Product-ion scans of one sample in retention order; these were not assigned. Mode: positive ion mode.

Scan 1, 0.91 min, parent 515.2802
M/Z | rel. int.
:-: | :-:
105.0416 | 20
135.0921 | 11
137.0733 | 8
251.0925 | 8
257.1201 | 16
259.0664 | 15
353.2248 | 14
361.1991 | 31
375.2305 | 11
376.2312 | 9
384.2490 | 10
385.2490 | 19
386.2516 | 12
481.2599 | 10
511.3050 | 9
512.3153 | 114
512.3456 | 79
513.2720 | 71
513.3194 | 50
515.2808 | 999

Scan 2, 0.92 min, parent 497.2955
M/Z | rel. int.
:-: | :-:
341.1735 | 7
343.1905 | 164
344.1932 | 33
359.1852 | 8
361.2014 | 172
362.2058 | 37
495.2790 | 41
497.2953 | 999

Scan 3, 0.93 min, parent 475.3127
M/Z | rel. int.
:-: | :-:
109.0732 | 99
125.0700 | 25
127.0860 | 61
136.0512 | 551
137.0545 | 48
153.0794 | 128
168.0809 | 999
169.0844 | 111
185.1091 | 627
186.1124 | 79
307.1902 | 21
321.2071 | 443
322.2106 | 94
337.2029 | 22
339.2188 | 412
340.2222 | 91

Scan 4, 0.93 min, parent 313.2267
M/Z | rel. int.
:-: | :-:
67.0218 | 210
81.0379 | 198
91.0240 | 136
95.0552 | 133
105.0038 | 96
107.0573 | 111
109.0735 | 98
130.9722 | 93
143.0625 | 125
145.0421 | 168
145.0779 | 136
155.0664 | 125
157.0797 | 110
159.0601 | 629
160.0625 | 214
181.0831 | 91
187.0902 | 120
188.0591 | 91
211.0942 | 143
229.0806 | 99
231.0782 | 99
234.1236 | 144
259.0759 | 161
268.0852 | 477
269.0841 | 238
271.0688 | 181
285.0799 | 323
286.0861 | 999
287.0890 | 203
299.0574 | 225

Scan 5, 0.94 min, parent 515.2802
M/Z | rel. int.
:-: | :-:
105.0407 | 68
129.0433 | 34
133.0580 | 31
135.0924 | 37
344.1954 | 70
353.2258 | 41
361.2032 | 83
376.2148 | 31
384.2445 | 47
512.3169 | 224
512.3511 | 218
513.2733 | 243
515.2811 | 999

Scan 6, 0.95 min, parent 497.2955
M/Z | rel. int.
:-: | :-:
343.1904 | 138
344.1942 | 28
345.1972 | 7
359.1873 | 15
361.2019 | 211
362.2046 | 45
363.2060 | 6
495.2792 | 54
497.2952 | 999

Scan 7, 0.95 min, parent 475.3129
M/Z | rel. int.
:-: | :-:
109.0731 | 89
125.0705 | 28
127.0864 | 57
136.0513 | 508
137.0553 | 36
153.0797 | 136
168.0809 | 999
169.0842 | 91
185.1089 | 630
186.1122 | 74
307.1889 | 32
321.2066 | 314
322.2114 | 70
337.2015 | 26
339.2186 | 484
340.2226 | 100

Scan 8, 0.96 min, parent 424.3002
M/Z | rel. int.
:-: | :-:
105.0415 | 24
107.0572 | 30
109.0753 | 28
119.0587 | 47
121.0743 | 25
133.0771 | 23
135.0599 | 34
135.0904 | 49
136.0879 | 44
146.0722 | 28
147.0565 | 127
149.0357 | 24
164.0854 | 316
165.0696 | 101
171.0949 | 28
175.0920 | 118
176.0962 | 26
182.0979 | 999
183.0846 | 109
183.0972 | 107
185.1126 | 98
196.1158 | 51
307.1546 | 22
309.2092 | 88
311.2292 | 79
342.1969 | 32
342.2318 | 35
343.2080 | 23
360.2446 | 278
361.2490 | 60
392.2715 | 163
393.2756 | 75
409.3038 | 22

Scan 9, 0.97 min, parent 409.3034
M/Z | rel. int.
:-: | :-:
83.0155 | 32
83.0513 | 26
91.0220 | 44
93.0389 | 65
105.0054 | 24
105.0419 | 105
107.0567 | 212
119.0578 | 35
131.0230 | 46
131.0598 | 41
135.0567 | 25
135.0920 | 999
136.0956 | 103
147.0928 | 43
159.0960 | 30
161.0724 | 37
161.1111 | 25
173.1141 | 27
185.1098 | 34
211.1279 | 24
222.1291 | 40
255.1022 | 28
257.0573 | 33
267.1635 | 33
271.0985 | 45
295.2004 | 28
299.0981 | 40
301.1107 | 24
308.1642 | 77
309.2101 | 44
310.1647 | 23
311.2242 | 50
359.1166 | 23

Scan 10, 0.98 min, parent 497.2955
M/Z | rel. int.
:-: | :-:
341.1748 | 6
343.1904 | 117
344.1945 | 35
345.2014 | 13
359.1856 | 20
360.1901 | 7
361.2019 | 246
362.2032 | 53
363.2075 | 6
495.2789 | 78
497.2953 | 999

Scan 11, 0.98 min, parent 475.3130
M/Z | rel. int.
:-: | :-:
109.0736 | 120
125.0705 | 54
127.0857 | 69
136.0515 | 536
137.0550 | 73
153.0793 | 103
155.0837 | 33
168.0809 | 999
169.0837 | 128
185.1087 | 567
186.1120 | 74
319.1909 | 21
321.2079 | 175
322.2120 | 44
337.2047 | 46
339.2183 | 527
340.2215 | 115

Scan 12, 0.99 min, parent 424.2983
M/Z | rel. int.
:-: | :-:
83.0181 | 24
95.0553 | 53
105.0399 | 27
109.0739 | 36
112.0849 | 30
119.0591 | 65
121.0765 | 25
122.0702 | 23
123.0518 | 25
130.9767 | 31
135.0553 | 64
135.0908 | 52
136.0875 | 60
137.0726 | 38
147.0568 | 172
148.0601 | 30
164.0861 | 289
165.0689 | 72
171.0961 | 34
175.0906 | 206
176.0962 | 27
182.0978 | 999
183.1003 | 138
185.1123 | 36
196.1129 | 58
197.1005 | 24
307.1563 | 45
309.2108 | 90
310.2126 | 33
311.2289 | 47
342.1962 | 81
343.2012 | 38
360.2442 | 222
361.2469 | 33
392.2704 | 183
393.2747 | 65

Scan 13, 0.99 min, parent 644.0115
M/Z | rel. int.
:-: | :-:
174.0019 | 400
182.0099 | 242
200.0180 | 481
379.1697 | 199
534.2245 | 188
555.2570 | 201
565.2457 | 774
583.2546 | 193
584.2532 | 239
593.2441 | 527
594.2551 | 201
595.2512 | 215
602.0276 | 561
622.0340 | 242
625.2681 | 999
626.2808 | 513
641.3069 | 234
644.0107 | 731

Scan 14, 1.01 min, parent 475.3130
M/Z | rel. int.
:-: | :-:
95.0553 | 24
109.0733 | 98
125.0711 | 25
127.0861 | 53
136.0519 | 513
137.0555 | 84
151.0538 | 23
152.0553 | 30
153.0803 | 107
168.0810 | 999
169.0845 | 234
170.0851 | 33
185.1093 | 600
186.1127 | 118
247.0963 | 41
307.1896 | 35
319.1877 | 29
321.2077 | 112
322.2103 | 127
323.2226 | 23
337.2060 | 28
339.2186 | 572
340.2217 | 106
473.2933 | 25

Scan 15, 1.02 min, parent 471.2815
M/Z | rel. int.
:-: | :-:
108.0532 | 24
109.0729 | 26
135.0568 | 27
136.0513 | 524
137.0549 | 43
151.0523 | 109
153.0789 | 141
168.0808 | 999
169.0834 | 106
185.1092 | 497
186.1127 | 63
289.1826 | 23
319.1929 | 29
321.2072 | 371
322.2121 | 95
339.2205 | 75

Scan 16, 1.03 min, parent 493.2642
M/Z | rel. int.
:-: | :-:
341.1744 | 99
342.1754 | 20
343.1903 | 999
344.1936 | 197
345.1966 | 31
361.2015 | 27
493.2639 | 75

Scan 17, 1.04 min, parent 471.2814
M/Z | rel. int.
:-: | :-:
107.0577 | 21
109.0734 | 21
135.0556 | 38
136.0512 | 514
137.0544 | 57
151.0534 | 97
153.0793 | 132
168.0811 | 999
169.0830 | 107
185.1086 | 516
186.1119 | 73
289.1781 | 30
319.1908 | 34
321.2072 | 416
322.2092 | 86
323.2204 | 25
339.2190 | 21

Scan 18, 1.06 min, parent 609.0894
M/Z | rel. int.
:-: | :-:
107.0561 | 34
143.0378 | 27
150.0152 | 40
153.9735 | 28
159.9857 | 47
171.0357 | 21
171.9855 | 175
178.0119 | 142
196.0240 | 999
197.0264 | 107
198.0241 | 26
207.0160 | 30
209.0138 | 20
214.0364 | 647
215.0381 | 75
216.0350 | 22

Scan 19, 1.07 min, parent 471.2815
M/Z | rel. int.
:-: | :-:
108.0524 | 21
125.0707 | 29
136.0509 | 486
137.0541 | 36
151.0533 | 130
153.0803 | 120
154.0826 | 20
168.0806 | 999
169.0834 | 100
185.1095 | 525
186.1125 | 39
321.2073 | 389
322.2096 | 50
335.1862 | 49
343.1920 | 21

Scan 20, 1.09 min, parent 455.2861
M/Z | rel. int.
:-: | :-:
79.0220 | 138
91.0241 | 77
95.0192 | 78
105.0417 | 40
107.0572 | 58
135.0557 | 65
136.0517 | 253
137.0553 | 28
153.0800 | 58
168.0808 | 999
169.0845 | 110
185.1087 | 236
186.1139 | 22
321.2071 | 167
322.2085 | 45

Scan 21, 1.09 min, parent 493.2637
M/Z | rel. int.
:-: | :-:
163.0900 | 21
168.0811 | 36
185.1089 | 37
321.2080 | 29
341.1724 | 44
343.1899 | 999
344.1930 | 202
345.1986 | 45
357.1695 | 199
369.1659 | 25
491.2513 | 29
493.2623 | 802

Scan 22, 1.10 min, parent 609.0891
M/Z | rel. int.
:-: | :-:
107.0573 | 33
143.0393 | 34
150.0149 | 32
153.9729 | 53
159.9851 | 59
171.0342 | 22
171.9857 | 187
178.0120 | 107
196.0238 | 999
197.0281 | 93
198.0203 | 44
207.0163 | 30
214.0359 | 567
215.0398 | 73
216.0337 | 23

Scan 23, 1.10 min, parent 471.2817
M/Z | rel. int.
:-: | :-:
79.0234 | 48
95.0208 | 36
96.0223 | 27
105.0425 | 33
121.0366 | 31
123.0518 | 28
135.0559 | 86
136.0518 | 435
151.0510 | 106
153.0808 | 147
168.0810 | 999
169.0835 | 158
170.0919 | 25
185.1090 | 386
186.1116 | 49
211.0982 | 23
289.1823 | 26
303.2010 | 25
321.2088 | 255
322.2131 | 79
335.1859 | 106
339.2132 | 41
341.1743 | 78
343.1880 | 63
468.3073 | 29
471.2752 | 40

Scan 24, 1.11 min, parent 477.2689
M/Z | rel. int.
:-: | :-:
136.0510 | 13
168.0810 | 20
185.1098 | 10
323.2220 | 10
327.1591 | 17
341.1755 | 6
342.1800 | 7
343.1900 | 109
344.1924 | 23
475.2537 | 37
477.2683 | 999

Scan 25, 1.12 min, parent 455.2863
M/Z | rel. int.
:-: | :-:
79.0218 | 136
91.0238 | 74
95.0193 | 49
105.0412 | 44
107.0571 | 45
135.0563 | 67
136.0512 | 217
137.0550 | 29
153.0794 | 57
168.0810 | 999
169.0845 | 90
185.1089 | 201
186.1113 | 23
321.2076 | 178
322.2109 | 30

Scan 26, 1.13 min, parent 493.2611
M/Z | rel. int.
:-: | :-:
119.0555 | 21
136.0501 | 35
151.0536 | 26
168.0797 | 54
185.1119 | 60
207.0921 | 48
256.1200 | 26
310.2653 | 20
341.1766 | 42
343.1913 | 111
344.1928 | 39
345.2062 | 23
357.1710 | 230
358.1805 | 25
369.1683 | 45
491.2834 | 37
493.2622 | 999

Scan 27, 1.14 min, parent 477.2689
M/Z | rel. int.
:-: | :-:
136.0503 | 13
168.0804 | 20
185.1087 | 12
308.1648 | 7
321.2078 | 5
323.2234 | 5
327.1588 | 13
341.1736 | 13
343.1906 | 111
344.1932 | 24
437.2364 | 5
475.2540 | 34
477.2686 | 999

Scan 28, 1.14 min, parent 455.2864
M/Z | rel. int.
:-: | :-:
79.0219 | 112
91.0241 | 76
95.0189 | 63
105.0409 | 42
107.0575 | 48
135.0562 | 53
136.0516 | 241
137.0558 | 22
153.0790 | 44
168.0808 | 999
169.0846 | 116
185.1088 | 220
186.1119 | 24
321.2073 | 177
322.2107 | 42

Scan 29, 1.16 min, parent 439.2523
M/Z | rel. int.
:-: | :-:
105.0415 | 87
107.0572 | 59
109.0721 | 45
133.0768 | 46
135.0550 | 36
136.0484 | 37
159.0942 | 31
161.0721 | 36
168.0820 | 47
169.0802 | 35
185.0755 | 77
185.1142 | 47
197.1138 | 48
199.0894 | 30
261.0864 | 42
273.1671 | 45
297.1748 | 109
298.1808 | 29
299.1899 | 31
303.1520 | 83
305.1766 | 57
309.2097 | 39
323.1864 | 35
325.2033 | 62
343.1906 | 200
344.1938 | 47
354.1739 | 29
405.2725 | 57
437.2233 | 32
439.2521 | 999

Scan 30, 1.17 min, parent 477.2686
M/Z | rel. int.
:-: | :-:
136.0517 | 17
153.0798 | 7
168.0808 | 30
169.0855 | 5
185.1097 | 19
308.1643 | 6
321.2060 | 15
323.2217 | 8
327.1578 | 22
341.1772 | 14
342.1855 | 7
343.1910 | 128
344.1916 | 28
345.1947 | 6
360.2415 | 7
437.2335 | 6
475.2526 | 45
477.2687 | 999

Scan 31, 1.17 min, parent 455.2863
M/Z | rel. int.
:-: | :-:
79.0221 | 197
91.0242 | 84
95.0189 | 101
105.0419 | 43
107.0574 | 59
135.0561 | 90
136.0512 | 293
137.0540 | 38
153.0793 | 42
168.0811 | 999
169.0841 | 137
185.1096 | 237
186.1120 | 29
321.2076 | 185
322.2100 | 43

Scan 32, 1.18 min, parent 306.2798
M/Z | rel. int.
:-: | :-:
83.0537 | 15
100.0824 | 13
125.0817 | 107
126.0845 | 9
142.1109 | 48
179.9763 | 10
207.1654 | 8
207.9721 | 8
224.1961 | 125
225.1992 | 20
306.2798 | 999

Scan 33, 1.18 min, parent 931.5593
M/Z | rel. int.
:-: | :-:
178.1027 | 111
405.2752 | 74
406.2738 | 35
439.2588 | 33
475.2544 | 112
477.2684 | 999
478.2761 | 167
479.2725 | 68
481.2657 | 39
677.3983 | 81
678.3929 | 66

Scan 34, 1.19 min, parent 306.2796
M/Z | rel. int.
:-: | :-:
83.0541 | 19
100.0830 | 25
125.0815 | 114
126.0849 | 11
136.0508 | 6
142.1097 | 72
179.9736 | 7
207.1679 | 18
207.9712 | 10
224.1961 | 150
225.1991 | 21
306.2796 | 999

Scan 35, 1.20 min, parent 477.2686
M/Z | rel. int.
:-: | :-:
105.0419 | 15
108.0527 | 18
121.0751 | 12
135.0552 | 14
136.0515 | 166
139.0881 | 10
153.0803 | 35
168.0809 | 282
169.0836 | 20
170.0867 | 13
185.1095 | 206
186.1123 | 16
287.1944 | 12
299.1442 | 12
308.1597 | 10
321.1602 | 17
321.2073 | 38
323.2229 | 170
324.2273 | 19
327.1588 | 20
341.1740 | 16
341.2367 | 17
343.1898 | 128
344.1911 | 25
345.2047 | 65
353.1843 | 11
357.1773 | 10
360.2415 | 61
361.2464 | 18
446.2828 | 18
448.2601 | 15
474.2458 | 12
475.2523 | 61
477.2682 | 999

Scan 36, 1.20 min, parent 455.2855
M/Z | rel. int.
:-: | :-:
67.0201 | 34
79.0232 | 125
83.0179 | 36
88.0454 | 37
91.0249 | 98
95.0194 | 89
105.0436 | 42
107.0563 | 75
120.0744 | 46
133.0766 | 43
135.0912 | 73
136.0509 | 335
137.0360 | 41
153.0797 | 80
168.0805 | 999
169.0825 | 108
178.1030 | 77
185.1091 | 278
196.1162 | 95
235.1344 | 39
299.1443 | 90
315.1158 | 57
317.1529 | 132
318.1605 | 39
321.2091 | 141
323.2279 | 33
346.2168 | 41
453.2797 | 141

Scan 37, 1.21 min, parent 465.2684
M/Z | rel. int.
:-: | :-:
136.0513 | 13
168.0808 | 21
185.1092 | 16
309.2075 | 8
325.2022 | 5
327.1624 | 5
329.1733 | 90
330.1769 | 26
343.1903 | 175
344.1948 | 39
463.2544 | 16
465.2679 | 999

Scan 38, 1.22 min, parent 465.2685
M/Z | rel. int.
:-: | :-:
168.0809 | 14
185.1087 | 7
329.1740 | 111
330.1768 | 20
343.1908 | 191
344.1936 | 39
463.2513 | 10
465.2683 | 999

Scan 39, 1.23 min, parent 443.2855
M/Z | rel. int.
:-: | :-:
108.0526 | 21
136.0513 | 561
137.0544 | 53
153.0799 | 121
168.0808 | 999
169.0841 | 114
185.1091 | 485
186.1118 | 53
289.1791 | 21
307.1909 | 246
308.1939 | 49
321.2071 | 225
322.2101 | 44

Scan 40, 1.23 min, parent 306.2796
M/Z | rel. int.
:-: | :-:
83.0531 | 15
100.0833 | 24
125.0814 | 92
126.0857 | 9
136.0513 | 53
142.1105 | 45
168.0806 | 53
169.0829 | 10
179.9747 | 10
185.1102 | 5
207.1693 | 8
207.9716 | 7
224.1960 | 160
225.1988 | 23
306.2794 | 999

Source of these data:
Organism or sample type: Moorena bouillonii
Acquired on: impact HD
Setting: Guam
Material: cyanobacterial biomass
Extract: dichloromethane-methanol (2:1)
Latitude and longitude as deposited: 13.44 N, 144.64 E
Shrimp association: shrimp
Title: Moorena bouillonii extracts
